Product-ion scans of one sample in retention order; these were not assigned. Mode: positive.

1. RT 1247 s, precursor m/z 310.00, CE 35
281.91;999 245.97;803 267.90;753 244.01;350 203.90;249 245.03;239 246.99;160 282.87;137 280.98;130 201.91;104 208.96;96 176.88;88 266.95;88 207.91;79 209.96;67 268.92;58 239.85;51 174.89;48 211.01;42 202.90;40

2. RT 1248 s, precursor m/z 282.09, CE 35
231.53;999 231.41;884 232.41;652 231.94;628 181.82;626 185.04;518 231.01;503 182.49;484 263.59;451 240.82;391 246.00;379 232.94;374 264.00;350 198.94;300 230.83;293 263.30;287 262.92;273 85.99;258 233.18;253 264.73;251 265.08;247 264.91;247 245.81;247 233.96;246 244.88;246 245.15;235 224.57;235 262.46;218 239.88;195 211.50;190 210.87;180 228.75;173 228.90;167 272.41;165 184.74;158 203.99;157

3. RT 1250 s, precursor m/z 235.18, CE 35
85.96;999 87.00;46

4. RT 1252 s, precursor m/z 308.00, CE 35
279.91;999 243.92;995 265.84;687 201.83;369 244.95;269 209.04;132 207.95;105 281.00;103 174.96;102 245.86;52 179.99;50 179.83;48

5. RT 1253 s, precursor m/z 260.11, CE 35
97.91;999 242.05;333 243.07;49 98.87;47

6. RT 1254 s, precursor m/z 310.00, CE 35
281.91;999 245.95;788 267.82;757 244.01;292 203.87;227 244.91;192 246.91;167 282.96;156 280.96;142 201.92;140 208.99;128 176.91;110 266.73;85 208.05;75 239.90;68 268.74;63 202.88;56 211.01;54 174.96;54 210.05;53

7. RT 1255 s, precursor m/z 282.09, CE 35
230.92;999 239.97;843 230.69;790 135.98;746 184.93;714 263.09;657 264.08;646 232.45;642 263.93;584 246.03;540 240.91;519 246.91;460 240.74;448 261.27;423 181.89;412 264.70;412 241.73;410 264.93;395 265.23;377 273.60;372 231.44;360 232.04;354 201.63;342 244.77;320 231.86;316 199.66;315 258.57;310 210.88;308 251.04;303 247.17;291 210.67;285 201.50;277 235.92;274 233.05;268 209.34;267 272.21;266

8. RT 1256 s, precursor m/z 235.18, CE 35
85.95;999 86.96;55

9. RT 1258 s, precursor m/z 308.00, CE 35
279.86;999 243.98;964 265.82;675 201.90;392 245.00;282 208.99;113 174.88;103 280.86;82 207.98;63 266.87;62 179.96;52 237.90;46

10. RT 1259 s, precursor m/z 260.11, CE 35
97.91;999 242.01;378 98.91;56 242.99;49

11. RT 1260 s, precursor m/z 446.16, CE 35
284.08;999 419.09;864 420.10;152 285.02;131 256.97;70 184.92;55 346.99;52

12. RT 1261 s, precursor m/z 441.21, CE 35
424.04;999

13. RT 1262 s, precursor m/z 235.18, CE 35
85.96;999 86.95;59

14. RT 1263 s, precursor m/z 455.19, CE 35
338.77;999 320.80;864 162.86;192 437.96;116 144.86;82 337.92;71 261.95;66 278.92;65 339.77;62 321.86;58 302.61;54 302.84;54 355.91;46

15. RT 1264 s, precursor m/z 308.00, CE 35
279.91;999 243.98;972 265.86;622 201.90;335 244.96;270 209.04;166 280.87;142 174.85;104 208.03;102 266.83;71 180.01;56 202.86;53

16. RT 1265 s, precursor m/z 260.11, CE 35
97.92;999 242.05;408 243.05;68 98.98;62

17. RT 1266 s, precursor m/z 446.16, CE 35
284.02;999 419.08;919 285.02;169 420.09;140 347.10;54 257.08;50 373.99;48 256.89;48

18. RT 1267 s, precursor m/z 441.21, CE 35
424.09;999 279.01;47

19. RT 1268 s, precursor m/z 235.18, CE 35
85.95;999 86.96;66

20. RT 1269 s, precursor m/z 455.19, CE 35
338.74;999 320.77;825 162.83;128 321.95;71 302.81;69 262.02;69 321.67;60 438.10;59 144.89;48 339.61;45 437.77;41

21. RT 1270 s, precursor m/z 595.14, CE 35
442.95;999 425.02;671 291.01;658 287.01;447 316.98;332 426.98;264 304.95;247 443.88;176 299.01;155 275.00;140 262.92;126 426.03;122 291.97;85 409.06;81 576.92;78 450.95;60 288.04;51 318.00;49 433.07;46 468.88;41

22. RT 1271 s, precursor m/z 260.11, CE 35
97.94;999 242.07;280 98.86;41 243.07;40

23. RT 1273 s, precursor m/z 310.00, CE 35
281.89;999 245.98;640 267.89;615 244.01;355 203.91;221 245.05;218 246.92;201 201.95;132 280.92;114 282.91;85 266.91;83 174.90;81 208.99;77 176.91;71 268.88;70 207.95;66 210.04;64 202.86;58

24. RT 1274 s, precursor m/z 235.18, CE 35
85.95;999 86.92;49

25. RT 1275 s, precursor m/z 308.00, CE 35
279.91;999 243.99;895 265.89;623 201.93;350 245.00;190 280.91;138 174.89;116 208.90;101 266.87;82 207.95;69 180.00;55 237.86;47

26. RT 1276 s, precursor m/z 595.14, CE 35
442.96;999 291.04;651 425.00;632 286.99;531 317.02;363 304.95;268 433.04;247 426.97;237 443.96;224 299.00;140 274.92;135 425.91;115 262.95;110 292.06;108 427.99;80 434.14;77 408.98;72 576.90;62 305.96;55 450.99;54 300.10;52 568.15;51 245.05;47 302.98;45 317.97;45 288.01;44 455.08;41 409.30;40 244.78;40 276.05;40

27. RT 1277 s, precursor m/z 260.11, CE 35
97.89;999 242.00;357 242.96;55 98.92;50 139.92;41

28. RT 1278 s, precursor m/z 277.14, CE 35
97.91;999 260.00;910 260.98;146 236.89;42

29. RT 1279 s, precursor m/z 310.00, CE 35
281.87;999 246.00;779 267.90;651 243.96;305 203.87;237 244.99;201 246.96;195 280.92;134 282.84;129 176.86;101 201.88;89 208.94;88 208.08;81 207.91;80 266.95;67 268.91;63 209.93;58 203.00;52 179.92;51 210.96;50 265.92;45 218.09;43 174.99;40

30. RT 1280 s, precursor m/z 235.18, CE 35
85.94;999 86.91;59

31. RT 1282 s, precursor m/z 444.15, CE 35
281.99;999 347.03;261 380.19;172 282.97;127 363.05;119 278.90;75 396.91;72 389.09;69 326.15;69 282.74;67 428.94;60 393.14;59 280.09;58 371.31;54 363.60;54 284.12;52 263.50;52 279.09;50 366.32;47 422.58;46 427.01;46 425.04;44 436.73;43 202.95;42

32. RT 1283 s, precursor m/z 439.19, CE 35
260.02;999 421.66;801 421.24;702 422.07;596 392.87;184 324.90;120 420.05;96 290.96;56 308.92;55 420.37;42 241.98;41

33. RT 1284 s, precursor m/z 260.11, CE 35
97.95;999 241.99;392 98.93;53 242.96;49

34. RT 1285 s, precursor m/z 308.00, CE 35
279.91;999 243.96;803 265.87;716 201.90;295 244.98;262 209.00;155 280.87;119 174.86;104 207.96;103 266.85;103 179.93;46 246.02;42 215.99;40

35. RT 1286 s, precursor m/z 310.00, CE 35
281.91;999 245.93;656 267.82;619 243.90;338 244.97;264 203.94;218 246.92;170 282.92;117 283.08;116 280.95;111 266.86;99 201.92;91 209.02;84 210.99;68 176.94;67 202.96;67 268.89;64 210.05;64 174.83;52 179.97;45

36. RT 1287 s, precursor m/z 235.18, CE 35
85.95;999 86.95;51

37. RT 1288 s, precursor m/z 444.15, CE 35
282.01;999 347.05;263 283.04;99 366.19;65 389.13;63 363.09;55 315.97;54 362.87;54 427.11;51 324.14;48 396.96;45 279.08;41 428.87;40

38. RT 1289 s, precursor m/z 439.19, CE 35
260.01;999 421.59;813 422.03;711 421.19;663 421.00;591 419.90;476 392.94;221 420.60;204 324.90;116 313.13;90 358.59;86 291.07;81 290.92;80 430.59;67 396.11;62 313.38;62 374.32;62 241.92;60 323.85;59 430.07;56 403.03;53 337.81;52 274.06;51 351.96;51 358.27;47 259.05;46 327.00;46 309.11;46 392.54;45 410.98;45 394.99;44 391.86;44 285.82;42 241.69;42 375.04;41

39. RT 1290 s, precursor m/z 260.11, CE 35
97.95;999 242.00;310 98.96;63 242.97;63

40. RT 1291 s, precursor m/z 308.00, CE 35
279.95;999 243.96;973 265.82;676 201.90;371 244.96;335 280.93;178 281.07;169 174.90;159 209.00;141 207.97;136 266.87;96 202.89;46 245.87;46 216.09;45 289.14;43

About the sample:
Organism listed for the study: Lotus japonicus
Mass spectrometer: LTQ-FT (Thermo Fisher Scientific)
Run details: organism: Lotus japonicus; ecotype: MG-20; tissue: stem
Title: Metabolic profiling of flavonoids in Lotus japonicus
